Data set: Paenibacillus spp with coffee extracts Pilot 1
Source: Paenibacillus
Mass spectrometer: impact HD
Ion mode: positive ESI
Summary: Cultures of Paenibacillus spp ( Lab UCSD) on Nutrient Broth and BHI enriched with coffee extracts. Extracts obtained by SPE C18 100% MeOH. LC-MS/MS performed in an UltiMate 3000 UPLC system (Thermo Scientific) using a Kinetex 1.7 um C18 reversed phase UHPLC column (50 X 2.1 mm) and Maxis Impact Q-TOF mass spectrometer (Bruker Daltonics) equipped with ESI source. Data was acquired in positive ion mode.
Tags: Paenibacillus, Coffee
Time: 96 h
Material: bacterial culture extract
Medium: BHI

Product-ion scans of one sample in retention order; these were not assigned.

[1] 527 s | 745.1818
++++, above 60% of base peak: 745.182
+++, 25-60%: 725.499 / 725.833 / 726.168
++, 5-25%: 706.484 / 725.163 / 726.503 / 726.834 / 741.510 / 743.496
+, below 5%: 706.150 / 706.819 / 707.159 / 720.826 / 721.164 / 721.484 / 721.731 / 721.983 / 724.829 / 727.175 / 732.742 / 741.841

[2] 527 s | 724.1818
++++, above 60% of base peak: 685.440
+++, 25-60%: 686.443 / 706.151 / 706.486 / 721.487 / 721.734 / 721.985
++, 5-25%: 687.444 / 706.821 / 707.156 / 720.825 / 721.159 / 722.235 / 722.484
+, below 5%: 438.283 / 554.367 / 721.836

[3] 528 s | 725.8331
++++, above 60% of base peak: 725.833
++, 5-25%: 685.438 / 686.441 / 706.151 / 706.485
+, below 5%: 117.056 / 389.242 / 409.260 / 438.280 / 447.284 / 467.303 / 525.347 / 687.447 / 706.820 / 707.154 / 707.485 / 722.232 / 722.485 / 722.731

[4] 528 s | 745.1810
++++, above 60% of base peak: 745.180
+++, 25-60%: 725.497 / 725.830
++, 5-25%: 724.827 / 725.160 / 726.167 / 726.504 / 726.829 / 741.510
+, below 5%: 175.107 / 706.149 / 706.487 / 706.821 / 721.489 / 721.732 / 721.983 / 722.238 / 727.166 / 732.739 / 741.172 / 741.845 / 743.501

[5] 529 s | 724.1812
++++, above 60% of base peak: 685.438
+++, 25-60%: 686.440 / 721.734 / 721.984
++, 5-25%: 687.444 / 706.150 / 706.486 / 706.820 / 720.826 / 721.161 / 721.486 / 722.234 / 722.487
+, below 5%: 380.235 / 447.289 / 467.306 / 525.348

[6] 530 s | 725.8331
++++, above 60% of base peak: 725.833
++, 5-25%: 685.438 / 686.442
+, below 5%: 117.057 / 438.281 / 447.287 / 467.302 / 496.326 / 505.333 / 554.371 / 687.442 / 706.151 / 706.484 / 706.819 / 707.151 / 707.482 / 721.983 / 722.235 / 722.485 / 722.734

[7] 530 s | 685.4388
++++, above 60% of base peak: 685.439
+, below 5%: 519.265 / 661.449 / 661.788 / 662.117

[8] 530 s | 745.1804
++++, above 60% of base peak: 745.181
+++, 25-60%: 725.500 / 725.834
++, 5-25%: 726.169 / 726.501
+, below 5%: 706.153 / 706.487 / 706.821 / 721.478 / 721.730 / 721.986 / 722.240 / 724.826 / 725.163 / 726.835 / 727.173 / 741.509 / 743.499

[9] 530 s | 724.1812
++++, above 60% of base peak: 685.437
+++, 25-60%: 686.442 / 721.732 / 721.984
++, 5-25%: 687.447 / 706.152 / 706.484 / 706.822 / 720.825 / 721.160 / 721.483 / 722.236 / 722.482
+, below 5%: 389.242 / 438.280 / 447.287 / 467.312 / 496.326 / 679.465 / 721.824

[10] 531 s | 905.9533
++++, above 60% of base peak: 905.954
++, 5-25%: 725.502 / 725.829 / 726.164 / 857.255
+, below 5%: 651.438 / 706.480 / 706.823 / 726.500 / 744.849 / 745.176 / 820.294 / 822.895 / 847.904 / 848.245 / 856.922 / 857.596 / 867.837 / 868.073 / 876.610 / 877.268 / 883.610

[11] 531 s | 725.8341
++++, above 60% of base peak: 725.834
++, 5-25%: 685.440 / 686.442
+, below 5%: 117.056 / 389.243 / 409.261 / 438.282 / 447.287 / 467.306 / 496.327 / 525.349 / 687.444 / 706.150 / 706.486 / 706.820 / 721.985 / 722.234 / 722.486 / 722.732

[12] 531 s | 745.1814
++++, above 60% of base peak: 745.182
+++, 25-60%: 725.499 / 725.834
++, 5-25%: 726.169 / 726.503
+, below 5%: 706.483 / 706.817 / 721.488 / 721.732 / 721.985 / 724.825 / 725.170 / 726.835 / 741.511 / 741.853 / 743.497

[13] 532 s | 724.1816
++++, above 60% of base peak: 685.438
+++, 25-60%: 686.442 / 721.735 / 721.984
++, 5-25%: 117.056 / 438.281 / 687.448 / 706.149 / 706.486 / 706.820 / 720.827 / 721.160 / 721.484 / 722.234 / 722.487
+, below 5%: 186.098 / 389.246 / 409.259 / 447.287 / 467.303 / 496.324 / 505.329

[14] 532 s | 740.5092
++++, above 60% of base peak: 740.509
++, 5-25%: 721.485 / 721.735 / 721.981
+, below 5%: 117.055 / 186.099 / 380.236 / 389.242 / 438.284 / 447.288 / 467.305 / 505.335 / 706.487 / 715.812 / 722.230 / 722.484 / 725.503 / 736.744 / 736.994 / 737.243 / 737.495 / 738.511

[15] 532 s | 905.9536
++++, above 60% of base peak: 905.954
++, 5-25%: 725.501 / 725.834 / 726.165 / 857.260
+, below 5%: 744.848 / 745.523 / 784.027 / 789.213 / 820.314 / 847.573 / 847.909 / 848.242 / 852.245 / 852.577 / 856.930 / 857.335 / 857.585 / 857.925 / 868.088 / 876.960 / 883.609

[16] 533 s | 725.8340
++++, above 60% of base peak: 725.833
++, 5-25%: 685.438 / 686.441
+, below 5%: 117.056 / 186.099 / 389.242 / 409.258 / 438.284 / 467.304 / 496.325 / 554.370 / 687.445 / 706.151 / 706.485 / 706.822 / 722.233 / 722.483

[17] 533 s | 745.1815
++++, above 60% of base peak: 745.181
+++, 25-60%: 725.499 / 725.834
++, 5-25%: 726.169 / 726.502
+, below 5%: 117.056 / 175.106 / 409.257 / 447.290 / 467.304 / 505.332 / 721.486 / 721.737 / 721.982 / 724.825 / 725.153 / 725.245 / 726.834 / 727.170 / 741.513 / 741.849 / 743.496

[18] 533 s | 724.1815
++++, above 60% of base peak: 685.438
+++, 25-60%: 686.441 / 721.733 / 721.984
++, 5-25%: 389.242 / 409.259 / 447.285 / 467.304 / 687.441 / 706.149 / 706.489 / 721.485 / 722.235 / 722.482
+, below 5%: 157.074 / 175.106 / 438.281 / 496.326 / 525.349 / 554.369 / 706.815 / 720.830

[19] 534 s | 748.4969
++++, above 60% of base peak: 744.846 / 745.181 / 745.516
+++, 25-60%: 725.499 / 725.833 / 726.168 / 745.851
++, 5-25%: 726.502 / 746.185 / 746.519
+, below 5%: 726.837

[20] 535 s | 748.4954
++++, above 60% of base peak: 744.845 / 745.180 / 745.515
+++, 25-60%: 725.498 / 725.832 / 726.167 / 745.849
++, 5-25%: 726.502 / 726.834 / 746.182 / 746.516

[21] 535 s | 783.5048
++++, above 60% of base peak: 725.498 / 725.832 / 726.167
+++, 25-60%: 726.501
++, 5-25%: 726.837
+, below 5%: 727.167 / 759.522 / 759.859

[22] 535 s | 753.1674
++++, above 60% of base peak: 725.499 / 725.833 / 726.167
+++, 25-60%: 726.502
++, 5-25%: 685.438 / 726.836 / 727.169 / 750.509 / 750.754
+, below 5%: 706.153 / 710.726 / 710.978 / 725.164 / 727.502 / 736.243 / 736.494 / 749.509 / 749.848 / 750.175 / 751.005 / 751.253 / 751.511

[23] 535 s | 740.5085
++++, above 60% of base peak: 740.508
++, 5-25%: 438.283 / 721.735 / 725.828 / 736.746 / 736.992 / 737.499
+, below 5%: 117.056 / 186.098 / 273.171 / 380.238 / 389.241 / 409.259 / 467.297 / 496.329 / 525.346 / 721.483 / 721.985 / 722.240 / 725.498 / 736.501 / 737.244

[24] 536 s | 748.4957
++++, above 60% of base peak: 744.845 / 745.180 / 745.514
+++, 25-60%: 725.497 / 725.832 / 726.167 / 745.849
++, 5-25%: 726.501 / 726.833 / 746.182 / 746.518

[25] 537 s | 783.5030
++++, above 60% of base peak: 725.498 / 725.832 / 726.167
+++, 25-60%: 726.500
++, 5-25%: 726.833
+, below 5%: 727.172 / 759.520 / 759.853

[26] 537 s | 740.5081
++++, above 60% of base peak: 740.508
++, 5-25%: 447.288 / 699.970 / 721.734 / 721.978 / 722.234 / 722.479 / 725.498 / 736.745 / 736.993 / 737.243 / 737.505
+, below 5%: 115.040 / 117.057 / 175.104 / 215.124 / 389.239 / 681.129 / 681.465 / 699.477 / 721.482 / 738.503

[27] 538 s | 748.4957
++++, above 60% of base peak: 744.845 / 745.180 / 745.515
+++, 25-60%: 725.497 / 725.833 / 726.167 / 745.849
++, 5-25%: 726.500 / 726.833 / 746.183 / 746.515

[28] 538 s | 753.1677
++++, above 60% of base peak: 725.497 / 725.833 / 726.167
+++, 25-60%: 726.501
++, 5-25%: 685.439 / 726.836 / 727.167 / 750.502 / 750.752 / 751.005
+, below 5%: 710.732 / 727.508 / 732.824 / 736.245 / 736.494 / 749.839 / 751.257 / 751.514

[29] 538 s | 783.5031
++++, above 60% of base peak: 725.497 / 725.833 / 726.168
+++, 25-60%: 726.502
++, 5-25%: 726.835 / 759.522
+, below 5%: 727.172 / 745.181 / 759.856

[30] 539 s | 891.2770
++++, above 60% of base peak: 891.279
+++, 25-60%: 725.832
++, 5-25%: 725.497 / 726.167 / 745.178 / 745.512 / 808.895 / 809.297 / 837.906 / 838.573 / 845.813 / 846.069
+, below 5%: 726.500 / 745.847 / 783.781 / 809.551 / 838.235 / 842.576 / 846.311 / 867.917 / 871.591 / 871.930

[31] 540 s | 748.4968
++++, above 60% of base peak: 744.847 / 745.181 / 745.516
+++, 25-60%: 725.499 / 725.834 / 726.168 / 745.851
++, 5-25%: 726.502 / 746.185 / 746.518
+, below 5%: 726.839

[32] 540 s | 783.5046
++++, above 60% of base peak: 725.499 / 725.834 / 726.169
+++, 25-60%: 726.503
++, 5-25%: 726.837
+, below 5%: 727.167 / 736.242 / 736.497 / 745.180 / 759.522 / 759.854

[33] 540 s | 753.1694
++++, above 60% of base peak: 725.498 / 725.834 / 726.168
+++, 25-60%: 726.503
++, 5-25%: 685.442 / 710.728 / 726.836 / 727.170 / 736.495 / 750.507 / 750.757 / 751.010 / 751.255
+, below 5%: 686.444 / 710.481 / 727.506 / 735.991 / 736.246 / 736.742 / 750.178 / 751.504

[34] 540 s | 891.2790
++++, above 60% of base peak: 891.280
++, 5-25%: 725.501 / 725.835 / 726.164 / 726.499 / 744.844 / 745.181 / 745.514 / 845.569 / 845.818 / 846.065
+, below 5%: 808.216 / 809.295 / 835.061 / 837.572 / 837.912 / 842.244 / 846.325 / 846.578 / 856.825 / 867.257 / 871.934

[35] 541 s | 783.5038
++++, above 60% of base peak: 725.498 / 725.833 / 726.167
+++, 25-60%: 726.502
++, 5-25%: 726.834 / 759.520 / 759.856
+, below 5%: 727.170 / 736.495 / 745.178 / 747.001 / 760.190 / 764.190

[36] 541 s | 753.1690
++++, above 60% of base peak: 725.498 / 725.833 / 726.168
+++, 25-60%: 726.502
++, 5-25%: 685.438 / 726.837 / 736.246 / 736.495 / 736.748 / 750.507 / 750.754 / 751.007 / 751.256
+, below 5%: 686.439 / 710.727 / 710.980 / 727.168 / 735.993 / 751.509

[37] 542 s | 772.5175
++++, above 60% of base peak: 725.498 / 725.834 / 744.846 / 745.179
+++, 25-60%: 726.166 / 745.515 / 745.851 / 772.518
++, 5-25%: 726.502 / 726.840 / 735.991 / 736.248 / 744.175 / 744.512 / 746.184 / 746.521 / 768.854 / 769.187 / 769.263 / 769.521 / 769.762 / 769.863

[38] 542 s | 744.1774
++++, above 60% of base peak: 725.498 / 725.833 / 744.174
+++, 25-60%: 726.168
++, 5-25%: 726.501 / 726.836 / 740.509 / 740.844 / 741.179 / 741.510
+, below 5%: 117.056 / 389.243 / 438.283 / 724.982 / 725.237 / 725.738 / 727.166

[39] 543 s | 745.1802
++++, above 60% of base peak: 745.180
++, 5-25%: 725.497 / 725.832 / 726.166
+, below 5%: 175.107 / 186.098 / 380.238 / 389.244 / 409.260 / 438.282 / 447.285 / 467.305 / 496.323 / 554.369 / 699.722 / 725.236 / 725.740 / 726.503 / 726.831

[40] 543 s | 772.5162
++++, above 60% of base peak: 725.497 / 725.832 / 744.844 / 745.180 / 745.515
+++, 25-60%: 726.165 / 745.847 / 746.182 / 772.516
++, 5-25%: 726.502 / 726.837 / 735.991 / 736.244 / 736.494 / 744.174 / 744.509 / 746.521 / 768.850 / 769.188 / 769.268 / 769.517 / 769.854

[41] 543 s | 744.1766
++++, above 60% of base peak: 725.498 / 725.832 / 726.166 / 744.172
++, 5-25%: 467.303 / 724.982 / 726.498 / 726.834 / 740.504 / 740.842 / 741.177
+, below 5%: 186.099 / 380.237 / 438.280 / 681.132 / 699.714 / 699.972 / 725.238 / 725.742 / 725.987 / 740.750 / 741.504

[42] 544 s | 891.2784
++++, above 60% of base peak: 891.275
++, 5-25%: 725.499 / 725.831 / 726.167 / 744.844 / 745.180 / 745.513 / 809.291 / 809.554 / 809.790 / 837.910 / 838.238 / 842.581 / 845.819 / 846.068 / 846.318 / 846.576 / 867.269 / 867.595
+, below 5%: 808.220 / 809.041 / 837.577

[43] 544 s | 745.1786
++++, above 60% of base peak: 745.178
++, 5-25%: 725.495 / 725.830 / 726.165
+, below 5%: 117.057 / 175.106 / 186.098 / 409.257 / 438.280 / 447.287 / 467.302 / 496.325 / 525.350 / 699.716 / 699.970 / 725.233 / 725.733 / 725.986 / 726.500 / 726.832 / 727.167

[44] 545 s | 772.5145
++++, above 60% of base peak: 725.496 / 725.831 / 744.843 / 745.179 / 745.512
+++, 25-60%: 726.164 / 726.496 / 745.848 / 772.514
++, 5-25%: 726.834 / 735.996 / 736.242 / 736.493 / 744.174 / 744.509 / 746.182 / 746.515 / 768.850 / 769.185 / 769.516 / 769.757 / 769.852

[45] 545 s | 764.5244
++++, above 60% of base peak: 744.844 / 745.179 / 764.525
+++, 25-60%: 745.512 / 761.508 / 761.760 / 762.009
++, 5-25%: 685.436 / 725.234 / 725.493 / 725.830 / 726.166 / 744.169 / 744.507 / 745.848 / 746.181 / 747.001 / 747.247 / 747.497 / 760.854 / 762.260 / 762.510

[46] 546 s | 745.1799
++++, above 60% of base peak: 745.179
++, 5-25%: 725.496 / 725.831 / 726.165
+, below 5%: 117.056 / 186.099 / 233.156 / 380.234 / 409.260 / 438.279 / 447.286 / 467.301 / 496.324 / 525.346 / 699.474 / 724.983 / 725.231 / 725.742 / 726.499 / 726.831 / 727.168

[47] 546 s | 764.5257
++++, above 60% of base peak: 744.845 / 745.180 / 764.527
+++, 25-60%: 745.513 / 761.510 / 761.761 / 762.011 / 762.262
++, 5-25%: 685.439 / 725.494 / 725.830 / 726.165 / 744.170 / 744.507 / 745.846 / 746.181 / 746.999 / 747.248 / 747.500 / 747.747 / 762.510 / 762.760

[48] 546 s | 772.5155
++++, above 60% of base peak: 725.495 / 744.844 / 745.180 / 745.515
+++, 25-60%: 725.831 / 726.166 / 745.849 / 746.183 / 772.515
++, 5-25%: 725.237 / 725.743 / 726.501 / 726.835 / 735.990 / 736.243 / 736.492 / 736.747 / 744.171 / 744.507 / 746.516 / 769.185 / 769.517

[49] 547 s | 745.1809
++++, above 60% of base peak: 745.181
++, 5-25%: 725.497 / 725.833 / 726.168
+, below 5%: 117.057 / 175.106 / 351.213 / 409.259 / 438.283 / 447.289 / 467.302 / 496.330 / 505.330 / 699.471 / 699.722 / 699.971 / 724.988 / 725.240 / 725.734 / 725.981 / 726.499 / 726.840

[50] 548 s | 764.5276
++++, above 60% of base peak: 764.528
+++, 25-60%: 744.846 / 745.181 / 745.515 / 761.512 / 761.763 / 762.013 / 762.264
++, 5-25%: 685.441 / 725.241 / 725.493 / 725.832 / 744.508 / 745.849 / 746.186 / 747.000 / 747.503 / 762.513 / 762.761
+, below 5%: 726.170 / 747.248 / 747.752

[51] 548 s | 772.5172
++++, above 60% of base peak: 744.845 / 745.181 / 745.514
+++, 25-60%: 725.498 / 725.832 / 726.169 / 745.850 / 746.183 / 772.517
++, 5-25%: 725.737 / 726.498 / 726.833 / 735.995 / 736.243 / 736.498 / 736.744 / 744.513 / 746.518 / 768.856 / 769.186 / 769.520 / 769.857

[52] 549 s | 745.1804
++++, above 60% of base peak: 745.180
++, 5-25%: 725.496 / 725.832
+, below 5%: 117.055 / 389.244 / 438.280 / 447.287 / 467.302 / 525.348 / 699.469 / 699.724 / 699.969 / 724.986 / 725.234 / 725.736 / 726.168 / 726.503 / 726.832 / 743.497

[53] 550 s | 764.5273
++++, above 60% of base peak: 764.527
+++, 25-60%: 744.846 / 745.180 / 745.515 / 761.760 / 762.013
++, 5-25%: 725.492 / 745.849 / 746.180 / 761.510 / 762.263 / 762.515 / 762.762
+, below 5%: 685.439 / 724.989 / 725.239 / 725.741 / 725.830 / 744.509 / 747.255 / 747.502 / 747.747

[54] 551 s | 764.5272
++++, above 60% of base peak: 764.527
+++, 25-60%: 744.844 / 745.181 / 745.514 / 761.761 / 762.013 / 762.263
++, 5-25%: 725.495 / 745.847 / 746.183 / 761.510 / 762.514 / 762.764
+, below 5%: 685.439 / 724.984 / 725.234 / 725.736 / 725.828 / 744.508 / 747.250 / 747.504 / 760.864

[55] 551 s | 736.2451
++++, above 60% of base peak: 736.245
++, 5-25%: 680.804 / 681.130 / 681.468 / 681.798 / 699.469 / 699.729 / 699.973 / 725.487 / 732.734
+, below 5%: 117.056 / 184.865 / 621.424 / 688.455 / 692.464 / 706.481 / 713.980 / 714.229 / 714.481 / 714.736 / 714.967 / 733.250

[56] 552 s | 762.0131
++++, above 60% of base peak: 759.522 / 759.856 / 760.190 / 762.013
+++, 25-60%: 744.847 / 745.179 / 745.514
++, 5-25%: 724.988 / 725.240 / 725.494 / 725.831 / 745.849 / 747.249 / 758.759 / 758.858 / 759.182
+, below 5%: 685.435 / 725.741 / 747.761 / 758.508 / 759.005 / 759.256

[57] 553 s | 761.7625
++++, above 60% of base peak: 759.521 / 759.854 / 760.189 / 761.762
+++, 25-60%: 744.846 / 745.180
++, 5-25%: 724.990 / 725.241 / 725.491 / 725.836 / 745.515 / 758.506 / 758.765 / 758.848 / 759.002
+, below 5%: 700.483 / 725.740 / 725.989 / 736.992 / 747.506 / 758.261 / 759.238

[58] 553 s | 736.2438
++++, above 60% of base peak: 736.244
++, 5-25%: 184.865 / 680.799 / 681.135 / 681.466 / 681.805 / 699.719 / 699.973 / 710.491 / 713.993 / 732.990
+, below 5%: 209.923 / 519.257 / 693.474 / 706.483 / 710.154 / 714.470 / 714.730 / 714.979 / 725.238 / 732.725 / 734.164

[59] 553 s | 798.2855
++++, above 60% of base peak: 744.847 / 745.180 / 745.516
+++, 25-60%: 745.851 / 798.287
++, 5-25%: 726.170 / 736.245 / 744.503 / 746.183 / 750.759 / 751.258 / 761.509 / 761.763 / 762.014 / 762.263 / 774.525 / 794.548
+, below 5%: 725.841 / 751.004 / 752.511 / 752.839 / 787.277

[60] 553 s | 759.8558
++++, above 60% of base peak: 759.856
++, 5-25%: 710.727 / 714.234 / 714.486 / 724.989 / 725.241 / 725.485 / 735.998 / 736.243 / 736.495 / 736.986 / 739.500 / 739.750 / 740.251 / 744.847 / 745.182 / 745.514 / 747.252 / 752.507 / 758.005 / 758.256
+, below 5%: 725.996

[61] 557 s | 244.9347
++++, above 60% of base peak: 124.053
++, 5-25%: 80.906 / 82.903 / 83.020 / 107.023 / 148.055 / 165.085 / 184.864

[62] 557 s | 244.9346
++++, above 60% of base peak: 124.053
+++, 25-60%: 148.057
++, 5-25%: 80.906 / 82.904 / 107.024 / 165.085 / 184.863
+, below 5%: 83.020 / 104.956 / 125.056

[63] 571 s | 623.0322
++++, above 60% of base peak: 540.003 / 623.033
+++, 25-60%: 475.990 / 477.985 / 558.016
++, 5-25%: 287.931 / 289.927 / 291.922 / 331.940 / 351.950 / 393.963 / 413.969 / 415.966 / 455.982 / 457.979 / 541.008
+, below 5%: 269.919 / 290.911 / 329.946 / 349.954 / 353.942 / 373.956
